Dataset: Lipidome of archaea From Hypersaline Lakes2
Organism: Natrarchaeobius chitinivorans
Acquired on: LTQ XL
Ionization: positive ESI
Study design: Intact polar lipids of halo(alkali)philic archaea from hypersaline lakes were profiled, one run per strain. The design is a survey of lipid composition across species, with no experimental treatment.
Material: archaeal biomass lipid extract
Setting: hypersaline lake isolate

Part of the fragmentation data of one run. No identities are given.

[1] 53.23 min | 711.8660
m/z, Rel. Int.
177.217, 1230
221.122, 1666
251.782, 1372
265.138, 889
295.806, 1312
309.155, 1285
313.264, 1098
319.789, 828
326.326, 631
341.998, 1501
353.396, 714
357.382, 1313
363.810, 1611
385.682, 1605
407.761, 906
429.724, 600
568.781, 796
582.275, 568
591.176, 6084
592.178, 987
605.720, 715
649.969, 630
658.881, 674
659.676, 1431
681.282, 2219
694.237, 1018
703.007, 10000
703.759, 5508

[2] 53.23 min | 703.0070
m/z, Rel. Int.
221.225, 1427
223.208, 754
251.811, 2135
265.227, 737
294.916, 939
295.910, 1444
309.213, 743
319.869, 1179
341.892, 4219
353.311, 681
357.342, 3042
362.098, 712
363.748, 3474
385.783, 738
397.313, 755
480.511, 937
485.245, 1182
546.773, 673
568.561, 882
577.334, 710
582.630, 829
591.039, 10000
637.331, 1207
649.968, 1307
658.942, 2771
679.631, 765
681.256, 1361
696.446, 763

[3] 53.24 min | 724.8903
m/z, Rel. Int.
177.136, 1774
221.111, 1956
229.830, 1971
265.205, 1558
273.862, 2329
309.327, 990
317.814, 922
326.298, 902
339.252, 2214
353.269, 1133
354.765, 1270
377.017, 2103
383.437, 1356
398.689, 1550
421.009, 1362
559.696, 883
582.675, 1180
591.163, 10000
592.053, 1421
619.129, 894
650.242, 878
672.172, 3135
673.409, 947
693.948, 1300
694.736, 2389
707.768, 1957
716.092, 9746
716.775, 3760

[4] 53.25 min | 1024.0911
m/z, Rel. Int.
682.510, 1458
685.545, 3516
686.595, 1009
726.585, 2576
748.618, 3831
829.628, 1175
922.118, 1938
931.515, 1244
935.780, 2693
977.141, 1442
979.209, 2092
982.507, 1752
984.635, 5737
986.178, 10000
986.802, 7603
988.065, 3093
989.011, 2073
992.321, 7627
993.311, 5317
1000.295, 2546
1002.107, 2803
1002.840, 1002
1005.722, 1359
1011.196, 2095
1012.267, 2561
1016.137, 1034
1016.841, 2010
1022.210, 5151

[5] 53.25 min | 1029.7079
m/z, Rel. Int.
724.765, 1095
784.618, 1046
814.980, 1642
881.006, 810
897.479, 1528
906.325, 1884
916.373, 1906
933.302, 773
936.937, 2727
941.068, 866
970.913, 1163
984.693, 900
988.267, 4160
989.890, 1782
992.139, 1841
993.718, 2051
997.978, 2661
999.005, 2607
1006.313, 10000
1007.366, 3630
1010.381, 806
1011.348, 1166
1014.277, 2118
1018.787, 919
1021.350, 966
1022.131, 803
1027.409, 5820
1028.190, 2212

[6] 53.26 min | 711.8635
m/z, Rel. Int.
177.137, 1278
221.236, 1609
251.916, 1229
265.287, 845
273.698, 1033
309.246, 863
313.198, 833
319.905, 983
326.393, 619
342.062, 1660
353.149, 662
357.339, 1067
363.770, 1301
364.683, 671
385.994, 1324
407.729, 776
591.136, 5186
592.072, 950
606.071, 712
615.221, 745
649.752, 645
658.899, 642
659.500, 863
681.266, 1537
694.439, 1194
696.651, 828
703.057, 10000
703.721, 5195

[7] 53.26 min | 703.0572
m/z, Rel. Int.
177.159, 1191
207.875, 1212
229.804, 2712
251.769, 5933
273.818, 3269
295.818, 2123
309.316, 2205
313.126, 3508
319.995, 2842
326.207, 1621
341.962, 5435
357.376, 2825
363.959, 2527
385.849, 1665
397.360, 1388
407.925, 3376
427.968, 2808
480.708, 1153
524.645, 1543
538.389, 1085
568.936, 2627
590.878, 10000
591.532, 2603
627.551, 1385
637.075, 1227
660.069, 1501
681.328, 2664
683.965, 1171

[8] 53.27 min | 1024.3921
m/z, Rel. Int.
686.725, 1182
709.185, 1155
709.828, 1268
748.440, 1667
878.716, 950
924.587, 959
930.936, 3843
932.426, 2419
937.757, 1742
956.045, 1169
960.723, 1367
979.463, 7349
981.148, 1305
984.270, 3047
985.174, 2900
986.559, 10000
987.933, 1287
988.923, 3093
990.218, 1042
993.397, 4814
994.253, 2269
996.415, 2578
1005.260, 1461
1006.364, 1263
1016.597, 1284
1019.374, 970
1021.890, 1532
1022.568, 2196

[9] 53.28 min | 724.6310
m/z, Rel. Int.
177.214, 1599
221.262, 2448
229.827, 1689
265.194, 1672
273.724, 2009
309.214, 1497
353.302, 1101
376.815, 1632
398.970, 1768
421.515, 969
506.652, 978
515.691, 1276
550.645, 801
559.641, 958
583.150, 853
591.129, 10000
592.050, 1259
662.682, 930
663.669, 1437
672.201, 2844
673.145, 888
694.086, 1401
694.730, 2239
704.652, 874
707.684, 1902
713.505, 1277
715.936, 9390
716.675, 3696

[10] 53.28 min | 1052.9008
m/z, Rel. Int.
553.859, 1794
667.809, 3403
685.450, 1736
797.700, 1865
831.598, 1682
840.015, 2040
857.164, 2314
866.066, 4373
883.660, 1632
984.628, 2290
999.892, 1726
1008.672, 1661
1015.185, 2532
1023.470, 1946
1024.405, 1951
1025.758, 4978
1026.399, 8579
1027.073, 2808
1028.921, 2664
1031.951, 10000
1032.885, 1731
1033.690, 2888
1035.724, 3594
1037.265, 1888
1039.688, 2031
1046.116, 2147
1049.843, 3638
1050.990, 5107

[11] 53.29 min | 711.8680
m/z, Rel. Int.
177.128, 872
221.275, 1287
229.791, 787
251.837, 1057
265.187, 864
273.840, 1372
282.203, 583
295.803, 850
309.306, 755
313.275, 1042
317.659, 543
319.936, 786
342.014, 1576
353.190, 544
357.291, 1060
363.747, 1282
385.989, 1087
524.488, 469
590.885, 2935
591.743, 2969
659.226, 1335
680.930, 868
681.775, 1017
693.362, 526
694.168, 487
694.810, 703
703.229, 10000
704.264, 669

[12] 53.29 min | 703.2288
m/z, Rel. Int.
177.063, 2081
251.721, 6255
265.230, 2393
272.816, 1255
295.863, 2629
309.235, 1335
338.819, 1326
341.828, 10000
353.253, 1443
357.275, 2375
363.930, 4878
385.662, 6147
407.944, 1199
427.997, 1495
445.021, 1135
533.519, 1876
547.362, 1183
561.977, 2184
568.899, 1998
584.284, 2168
590.596, 1147
591.206, 9912
592.957, 1161
608.740, 1693
637.021, 1749
659.454, 2747
679.021, 1461
681.233, 4951

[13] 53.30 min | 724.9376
m/z, Rel. Int.
177.160, 1930
207.769, 786
221.208, 2035
251.787, 1943
265.218, 1104
282.330, 995
309.161, 1178
326.375, 716
340.420, 877
353.133, 914
354.657, 712
376.898, 809
383.435, 1846
398.806, 2072
421.107, 1088
471.756, 791
591.139, 10000
592.306, 1212
663.253, 1066
671.978, 1825
672.711, 1737
694.264, 2357
707.393, 890
708.261, 917
713.884, 762
715.034, 1296
716.069, 8535
716.756, 3635

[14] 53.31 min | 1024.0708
m/z, Rel. Int.
685.611, 1065
734.056, 1029
746.424, 1111
748.461, 1865
810.240, 1215
887.951, 1947
893.219, 1260
928.195, 1978
935.323, 2131
950.477, 1678
960.846, 2546
979.204, 1396
982.756, 1595
985.157, 3843
986.235, 10000
987.243, 2126
988.305, 2191
988.937, 1522
990.100, 2474
991.813, 7944
992.567, 2242
993.547, 3257
994.373, 3274
995.367, 2098
1003.795, 1799
1006.069, 1426
1015.995, 1456
1022.058, 1639

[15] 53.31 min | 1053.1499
m/z, Rel. Int.
667.651, 1727
683.289, 2935
779.575, 1869
826.980, 1921
840.156, 2908
881.073, 2184
955.156, 4480
956.578, 2571
961.584, 1830
981.178, 5972
982.152, 4126
992.899, 1945
1014.843, 7300
1016.332, 6187
1018.456, 2771
1022.307, 4036
1027.021, 3650
1028.448, 1776
1031.533, 4558
1033.989, 6436
1034.698, 3025
1037.829, 4734
1038.575, 2354
1039.236, 3420
1041.098, 2341
1043.576, 2212
1046.174, 1827
1051.012, 10000

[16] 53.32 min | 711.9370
m/z, Rel. Int.
177.129, 1449
221.260, 1829
229.758, 1048
251.878, 1356
265.239, 1068
282.167, 674
295.810, 941
309.297, 842
313.338, 978
319.770, 828
342.015, 1841
357.255, 1718
363.797, 1503
385.701, 949
386.382, 718
407.975, 1300
562.115, 814
568.775, 707
590.977, 4021
591.662, 2996
650.030, 729
659.130, 1776
681.240, 1899
693.313, 694
694.412, 1201
695.406, 670
702.965, 10000
703.699, 5234

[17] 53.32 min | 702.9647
m/z, Rel. Int.
207.822, 1708
228.833, 2566
238.169, 1438
243.264, 1731
251.742, 4373
273.818, 3528
309.115, 1798
318.066, 1539
319.850, 3928
341.927, 4697
353.177, 1791
357.361, 2944
363.948, 2573
385.650, 1626
427.660, 1849
452.122, 1447
480.652, 1477
577.674, 2137
582.882, 1729
583.877, 2056
590.904, 10000
591.765, 3928
612.629, 1565
659.180, 5654
660.761, 2245
679.490, 1437
680.936, 3621
691.709, 1510

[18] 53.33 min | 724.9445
m/z, Rel. Int.
177.142, 1488
221.267, 2354
251.736, 1494
265.221, 1442
273.700, 1644
282.215, 831
309.310, 1213
317.770, 1708
339.370, 1995
353.146, 1311
354.678, 1272
377.047, 1460
383.427, 1186
399.221, 1589
420.974, 1131
591.175, 7251
592.195, 1818
650.254, 835
663.361, 1015
672.032, 1489
672.938, 1055
694.034, 1506
694.659, 1392
706.844, 1337
707.793, 1353
715.280, 1482
716.267, 10000
717.227, 1152

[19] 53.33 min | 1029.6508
m/z, Rel. Int.
473.257, 1614
676.342, 1284
745.798, 1338
784.197, 1385
826.790, 1477
897.628, 1284
921.636, 2625
933.187, 3081
935.195, 1171
944.205, 1196
945.674, 1517
968.884, 1494
977.697, 1875
983.979, 1735
985.828, 1431
988.104, 6445
989.282, 2096
997.282, 1821
998.211, 10000
998.931, 3452
999.841, 3540
1006.503, 6392
1010.382, 4802
1011.898, 2218
1013.630, 1353
1015.241, 2285
1016.392, 3003
1027.398, 9863

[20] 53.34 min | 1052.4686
m/z, Rel. Int.
569.363, 1685
820.032, 1580
877.033, 1715
945.889, 2267
957.794, 1566
968.064, 2959
982.885, 1609
983.660, 1501
984.608, 2705
985.566, 2651
987.058, 3105
988.200, 2230
996.143, 5625
996.960, 3757
1006.346, 1936
1012.201, 1678
1020.197, 2195
1022.495, 2227
1026.135, 4539
1027.269, 5327
1029.418, 6069
1031.776, 5791
1032.776, 3813
1033.948, 1935
1035.098, 3340
1037.906, 1532
1041.300, 5146
1049.952, 10000

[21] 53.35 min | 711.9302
m/z, Rel. Int.
221.158, 1293
251.855, 935
265.183, 816
273.991, 775
309.234, 809
313.323, 926
317.894, 419
319.802, 549
326.405, 412
341.933, 1484
357.194, 861
363.928, 1317
385.669, 895
407.980, 590
568.751, 600
591.215, 3926
592.190, 650
650.042, 463
659.220, 1085
660.137, 464
681.263, 1003
693.283, 621
694.271, 943
703.243, 10000
704.129, 878

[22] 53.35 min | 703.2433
m/z, Rel. Int.
177.148, 3083
221.174, 4993
228.856, 2908
251.795, 5337
273.769, 3030
282.234, 3206
294.801, 2991
295.733, 2705
309.362, 2002
313.214, 3948
317.870, 2683
319.922, 5020
353.379, 3921
363.966, 6494
384.023, 2615
385.805, 4902
397.134, 3547
408.027, 2291
443.391, 2439
524.815, 2399
538.190, 2781
568.736, 1902
590.916, 8662
591.613, 10000
615.316, 2986
617.420, 2644
659.180, 6631
680.971, 3828

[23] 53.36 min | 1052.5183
m/z, Rel. Int.
513.523, 1320
569.499, 1385
617.485, 1727
625.439, 1249
679.374, 1907
770.801, 2324
830.094, 1490
839.917, 1321
968.744, 1592
974.532, 1248
983.787, 3152
984.866, 4790
987.006, 3767
1003.859, 1392
1005.018, 1627
1008.479, 1455
1009.945, 2365
1010.805, 4299
1018.085, 1840
1018.959, 4004
1024.014, 1282
1026.386, 10000
1032.058, 3953
1033.105, 9414
1034.209, 2876
1035.597, 2922
1046.349, 4255
1049.903, 7476

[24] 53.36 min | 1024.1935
m/z, Rel. Int.
601.682, 1445
829.942, 2180
844.329, 1746
928.362, 1503
931.533, 4688
933.441, 1312
937.416, 8066
962.692, 1588
973.356, 1350
978.756, 2039
979.646, 6040
983.960, 2764
984.821, 3826
986.156, 10000
986.909, 4255
988.878, 3066
989.564, 1345
992.507, 3274
993.135, 3418
994.342, 3047
995.326, 2019
1000.903, 1740
1002.550, 2168
1004.855, 1371
1006.831, 1427
1011.582, 3096
1012.637, 1816
1021.742, 1367

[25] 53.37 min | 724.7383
m/z, Rel. Int.
221.173, 2075
251.791, 2377
265.212, 1609
295.824, 1740
309.195, 1102
339.357, 1124
353.347, 1390
354.970, 1431
376.855, 1880
383.307, 1747
397.401, 798
398.660, 1406
399.489, 848
421.033, 1218
449.793, 1009
591.228, 9556
592.159, 858
663.599, 1755
671.874, 1073
672.649, 1686
694.319, 1489
696.562, 839
707.414, 1105
708.336, 1195
713.738, 1411
715.005, 1329
716.271, 10000
717.165, 1093

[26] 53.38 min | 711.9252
m/z, Rel. Int.
177.091, 1094
221.150, 987
229.835, 1082
251.804, 1354
265.276, 913
273.827, 908
295.847, 581
309.342, 628
313.242, 869
319.969, 792
341.944, 1456
353.313, 496
357.288, 775
363.733, 856
385.954, 964
407.737, 575
493.790, 443
516.003, 503
591.142, 4260
592.170, 787
659.320, 1048
681.059, 1411
681.866, 936
693.498, 946
694.710, 752
702.595, 780
703.262, 10000
704.325, 958

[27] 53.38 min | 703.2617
m/z, Rel. Int.
146.123, 865
177.177, 1604
199.209, 1229
229.769, 2173
265.218, 1058
269.300, 895
273.795, 1614
313.357, 1766
326.378, 1583
341.825, 3848
344.343, 887
357.425, 3586
361.687, 955
363.767, 2573
370.417, 1322
385.977, 6523
397.260, 921
463.368, 1133
547.479, 1085
577.498, 914
582.599, 1407
590.841, 10000
591.875, 1293
606.154, 877
628.352, 1120
652.429, 1509
659.198, 2830
681.116, 3359

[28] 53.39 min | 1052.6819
m/z, Rel. Int.
585.462, 1956
796.151, 1864
804.728, 1914
839.741, 5688
842.695, 2661
857.938, 1978
877.149, 2603
878.612, 2935
938.268, 4675
975.957, 2145
982.263, 2297
983.690, 1799
984.456, 4304
990.115, 3948
1014.699, 4651
1018.660, 1787
1019.924, 2983
1025.906, 2094
1026.525, 6895
1027.425, 3384
1032.600, 4739
1033.788, 8555
1034.424, 2317
1035.750, 6938
1038.788, 7915
1041.131, 4509
1050.064, 10000
1051.016, 9609

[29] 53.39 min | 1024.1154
m/z, Rel. Int.
265.252, 1223
432.267, 1092
685.408, 1307
748.452, 1664
930.027, 1704
931.370, 3186
932.021, 1289
932.630, 1337
933.716, 1012
935.295, 5044
936.287, 1608
937.387, 2695
978.959, 1859
979.561, 2512
984.378, 1074
985.258, 2166
986.610, 10000
987.602, 1534
988.612, 3044
991.765, 4954
993.095, 3494
993.823, 6387
995.038, 1179
996.597, 2104
998.674, 1534
1016.473, 3340
1017.137, 1812
1022.124, 5601

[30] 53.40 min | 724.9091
m/z, Rel. Int.
177.179, 2039
199.165, 835
207.767, 995
221.193, 1790
243.276, 1029
251.767, 2522
265.180, 1241
309.217, 1049
326.356, 1070
339.409, 1761
353.400, 928
354.716, 1072
376.903, 1595
383.251, 952
398.706, 1589
420.905, 889
516.398, 862
591.167, 7114
592.098, 982
663.654, 1057
672.430, 2742
693.935, 1506
694.741, 1315
706.746, 988
707.564, 931
708.196, 1331
715.625, 1846
716.371, 10000

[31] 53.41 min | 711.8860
m/z, Rel. Int.
177.169, 1123
221.184, 1907
229.779, 917
251.774, 2059
265.105, 1130
282.332, 632
295.707, 1449
309.178, 909
313.356, 1088
317.899, 701
326.318, 810
341.981, 2622
357.319, 1300
363.934, 2017
385.775, 1490
386.469, 665
407.931, 681
591.216, 6274
592.066, 937
637.595, 716
659.181, 2484
659.933, 892
681.292, 1768
692.992, 933
694.063, 1203
694.771, 1069
702.999, 10000
703.699, 5200

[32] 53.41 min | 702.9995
m/z, Rel. Int.
177.120, 1554
221.136, 2969
243.083, 1707
265.318, 2212
274.000, 1654
295.710, 2605
309.363, 1915
312.982, 1454
316.754, 1770
320.188, 1591
326.289, 1274
341.871, 4619
353.278, 1743
357.412, 3159
363.702, 3137
370.408, 1118
404.817, 1316
429.809, 1376
473.878, 1864
516.299, 1398
590.989, 10000
592.146, 1891
637.239, 3125
652.271, 1359
657.738, 1133
659.104, 3552
680.929, 4082
683.827, 1470

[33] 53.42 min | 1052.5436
m/z, Rel. Int.
806.167, 3162
879.479, 3994
957.151, 4736
974.544, 2517
983.957, 6611
984.711, 8545
990.724, 3391
996.577, 7388
1007.547, 3301
1010.837, 4524
1011.845, 3818
1014.848, 2546
1019.474, 5220
1020.343, 3801
1021.733, 7632
1022.913, 3040
1026.468, 5498
1030.849, 9795
1032.027, 7944
1034.831, 4048
1035.981, 4099
1037.478, 2898
1039.403, 3003
1041.274, 3313
1043.529, 3240
1044.208, 3711
1049.986, 10000
1051.005, 6104

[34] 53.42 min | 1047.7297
m/z, Rel. Int.
547.544, 1726
569.634, 1097
759.561, 818
864.797, 1226
875.562, 1370
878.761, 3108
963.500, 1013
971.888, 5498
972.726, 2224
982.796, 950
996.949, 1039
1002.460, 10000
1003.633, 1268
1007.572, 1102
1008.467, 867
1009.703, 1537
1018.545, 1805
1022.942, 825
1024.373, 1599
1025.261, 1167
1027.541, 1846
1029.304, 4690
1030.251, 2255
1032.922, 1886
1033.604, 2023
1034.672, 1506
1035.677, 1925
1045.307, 4697

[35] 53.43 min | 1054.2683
m/z, Rel. Int.
569.365, 3662
669.631, 3352
827.736, 3672
878.557, 4766
883.632, 3547
937.247, 3081
983.314, 3491
986.806, 3125
991.293, 10000
993.972, 3198
1009.440, 8027
1012.914, 3293
1020.702, 9575
1022.110, 6167
1023.382, 3337
1026.024, 4314
1029.386, 4487
1030.468, 9585
1032.540, 4661
1034.353, 9541
1035.324, 5366
1036.253, 6631
1038.992, 5469
1040.014, 4438
1040.904, 3157
1042.524, 6724
1047.097, 5708
1051.831, 9624

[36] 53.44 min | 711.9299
m/z, Rel. Int.
177.147, 1030
221.240, 1328
229.865, 552
265.204, 777
273.752, 1378
282.241, 518
309.280, 639
313.367, 823
319.990, 551
326.275, 575
341.790, 902
353.253, 585
357.268, 1110
363.908, 1487
386.032, 1154
407.659, 884
524.574, 503
568.682, 509
591.166, 4971
592.104, 899
659.288, 1373
680.964, 1001
681.658, 748
693.933, 438
694.729, 1161
703.210, 10000
704.194, 892

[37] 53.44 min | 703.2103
m/z, Rel. Int.
177.147, 1758
221.134, 1401
251.908, 1893
296.081, 969
309.377, 1515
313.150, 1078
320.121, 929
339.856, 1196
341.801, 2742
351.373, 1273
385.676, 2019
407.788, 1105
452.102, 1083
540.016, 1008
562.132, 939
568.594, 2438
573.301, 941
577.376, 1152
582.349, 903
591.039, 10000
592.184, 914
621.543, 1342
637.044, 2581
659.149, 1598
660.656, 1117
666.624, 943
680.957, 5610
690.572, 1245

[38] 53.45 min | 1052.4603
m/z, Rel. Int.
569.339, 3821
571.588, 4155
840.131, 2576
859.017, 2629
877.096, 4556
879.773, 4417
926.085, 4204
927.861, 7783
929.905, 3606
932.491, 3186
942.552, 2942
944.534, 5698
969.752, 3784
970.951, 3938
984.216, 10000
986.387, 3337
1012.069, 3257
1020.576, 3999
1023.134, 6011
1026.226, 7861
1031.765, 2617
1032.624, 7192
1034.640, 4668
1036.510, 7822
1041.555, 2593
1044.045, 2571
1049.767, 8408
1050.449, 5117

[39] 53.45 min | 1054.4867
m/z, Rel. Int.
585.414, 3014
670.200, 2999
837.196, 3054
878.535, 4750
886.694, 4244
926.103, 2468
937.356, 4511
976.274, 3111
982.937, 10000
990.600, 7420
991.477, 4651
992.145, 2436
993.917, 9536
1001.296, 2425
1009.618, 7615
1010.436, 2582
1012.862, 3026
1017.658, 2272
1025.530, 3388
1027.065, 4958
1028.723, 3708
1029.486, 6297
1030.805, 2730
1031.765, 3960
1034.904, 2847
1035.635, 3308
1036.837, 3822
1038.668, 3675

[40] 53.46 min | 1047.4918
m/z, Rel. Int.
569.555, 1777
864.630, 1241
878.647, 2588
906.372, 994
915.744, 1622
926.181, 1583
963.026, 1200
972.232, 4260
982.963, 2065
995.957, 909
1002.472, 10000
1007.581, 1037
1009.734, 1254
1010.714, 1237
1019.212, 1398
1023.300, 1085
1024.559, 2498
1026.305, 2856
1027.310, 1223
1029.073, 3650
1029.899, 2522
1031.361, 1439
1032.399, 3374
1033.073, 1620
1033.798, 2468
1036.344, 995
1038.211, 1238
1045.302, 7739

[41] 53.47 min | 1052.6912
m/z, Rel. Int.
569.559, 2944
675.127, 2595
839.839, 5498
927.175, 3201
962.548, 2524
982.244, 3477
983.232, 8252
992.909, 3252
1001.572, 2537
1004.650, 3752
1007.371, 2957
1019.030, 3381
1020.272, 3809
1025.284, 2974
1026.209, 10000
1027.007, 5430
1029.146, 4419
1031.479, 2842
1032.419, 3225
1033.036, 3394
1033.815, 3020
1035.353, 2727
1036.736, 3296
1038.096, 4978
1039.489, 6123
1040.821, 5068
1049.897, 4199
1050.831, 4075

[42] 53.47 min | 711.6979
m/z, Rel. Int.
177.182, 1766
221.183, 1692
251.769, 1926
265.121, 1205
309.247, 1041
313.314, 1156
317.885, 1032
319.952, 1292
326.342, 825
341.720, 1455
353.348, 757
357.242, 1538
364.031, 2228
385.735, 1152
407.940, 1257
582.355, 603
591.167, 6782
592.138, 1283
606.138, 631
649.837, 604
659.237, 2267
681.274, 2319
682.262, 606
693.226, 1121
694.303, 1299
702.218, 927
703.122, 10000
703.784, 2347

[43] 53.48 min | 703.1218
m/z, Rel. Int.
207.796, 2900
221.163, 3135
229.148, 3267
252.270, 2639
282.311, 3481
295.862, 7251
313.302, 4919
317.928, 4478
319.915, 2634
341.975, 10000
357.093, 3767
364.038, 4844
386.195, 4583
405.689, 2228
430.175, 2130
451.779, 2157
493.663, 2123
516.102, 3088
537.925, 5205
560.169, 3430
568.514, 3120
577.486, 2137
582.144, 6787
591.043, 7925
606.178, 2615
659.294, 7886
679.585, 2266
681.041, 6396

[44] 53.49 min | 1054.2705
m/z, Rel. Int.
585.468, 6826
586.385, 3726
834.159, 2583
855.040, 2832
856.349, 4109
875.610, 3596
878.685, 3667
883.705, 2722
924.705, 2620
981.061, 3425
982.415, 3342
991.111, 8550
991.888, 5996
993.537, 5615
1009.820, 3110
1014.271, 3247
1019.636, 3557
1025.411, 3235
1026.433, 2979
1031.566, 3770
1033.669, 4756
1034.447, 3274
1035.921, 10000
1036.823, 6152
1038.974, 5420
1042.064, 2742
1046.191, 5659
1051.802, 9517

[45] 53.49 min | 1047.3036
m/z, Rel. Int.
384.417, 1475
529.587, 1080
765.709, 977
875.791, 1281
906.244, 969
910.267, 876
931.543, 968
972.022, 5269
973.380, 1207
982.675, 1222
998.550, 1200
1002.515, 10000
1007.444, 1417
1008.149, 1037
1008.785, 916
1024.196, 2396
1024.898, 3108
1027.084, 2646
1028.170, 1412
1029.177, 3328
1032.915, 3557
1033.554, 4111
1035.779, 1666
1037.907, 2273
1040.504, 1131
1041.681, 1838
1042.792, 1406
1045.101, 8506

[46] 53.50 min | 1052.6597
m/z, Rel. Int.
574.614, 1541
770.662, 1857
826.906, 1635
857.715, 1980
879.210, 2856
911.652, 1664
928.792, 2737
933.857, 2915
934.859, 1439
952.952, 3145
955.981, 1471
975.370, 3062
983.796, 8135
984.541, 2900
988.387, 2883
990.523, 2683
991.213, 4387
1012.776, 1573
1018.485, 1724
1021.404, 1515
1026.257, 9956
1031.497, 3267
1032.709, 4871
1035.905, 1962
1038.417, 1813
1040.533, 5024
1050.042, 10000
1050.684, 2625

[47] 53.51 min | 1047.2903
m/z, Rel. Int.
547.379, 1129
815.517, 888
875.487, 822
906.764, 928
931.598, 820
940.214, 810
972.017, 3503
972.819, 1131
979.503, 810
1002.522, 7485
1003.397, 1465
1007.523, 2142
1010.270, 825
1018.357, 775
1019.002, 747
1021.445, 737
1024.616, 3455
1027.692, 848
1029.500, 1558
1030.749, 1528
1032.942, 10000
1033.692, 1964
1034.321, 1727
1035.081, 1718
1036.044, 1097
1038.593, 2019
1044.967, 5625
1045.783, 4170

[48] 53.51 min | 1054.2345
m/z, Rel. Int.
432.478, 1967
569.409, 2195
585.304, 4292
652.588, 3130
685.530, 1956
878.700, 2117
884.049, 2852
942.839, 2827
991.159, 10000
992.028, 6934
994.043, 3511
996.692, 2416
998.571, 2686
1003.253, 4194
1009.799, 2416
1016.401, 2957
1017.575, 2284
1019.466, 2474
1028.666, 4749
1030.226, 2629
1031.735, 2578
1034.261, 4104
1035.849, 3491
1037.708, 6265
1041.320, 6953
1045.868, 2698
1048.273, 2935
1052.103, 5557

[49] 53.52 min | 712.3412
m/z, Rel. Int.
177.201, 542
221.228, 643
229.846, 659
273.813, 826
295.773, 505
309.270, 443
313.261, 525
342.005, 944
357.321, 676
363.947, 845
385.869, 425
591.135, 2361
592.094, 584
659.243, 823
681.028, 669
694.739, 740
703.217, 10000
704.286, 1172

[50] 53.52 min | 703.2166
m/z, Rel. Int.
207.969, 963
221.220, 1698
251.948, 829
265.070, 1259
283.347, 576
313.296, 1973
319.734, 842
327.328, 1273
339.872, 529
341.774, 2458
357.214, 1050
362.157, 659
364.024, 2161
385.984, 945
429.929, 1102
480.383, 688
546.796, 524
559.939, 542
561.754, 709
568.727, 775
569.867, 604
582.395, 611
584.203, 1011
591.059, 10000
591.970, 833
621.230, 620
659.320, 2961
681.326, 2288

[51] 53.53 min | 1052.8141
m/z, Rel. Int.
569.392, 3993
570.905, 2808
571.713, 2681
685.721, 2795
771.112, 2811
772.218, 2868
839.844, 2628
858.104, 2682
883.979, 2619
971.750, 2396
972.671, 3393
980.898, 2900
982.095, 3941
984.061, 3193
987.484, 7247
990.912, 3621
997.275, 7682
1001.840, 2787
1010.600, 3306
1021.484, 3144
1025.481, 5094
1026.417, 8595
1029.026, 5967
1031.429, 7541
1035.746, 2513
1041.755, 2375
1042.491, 5558
1050.349, 10000
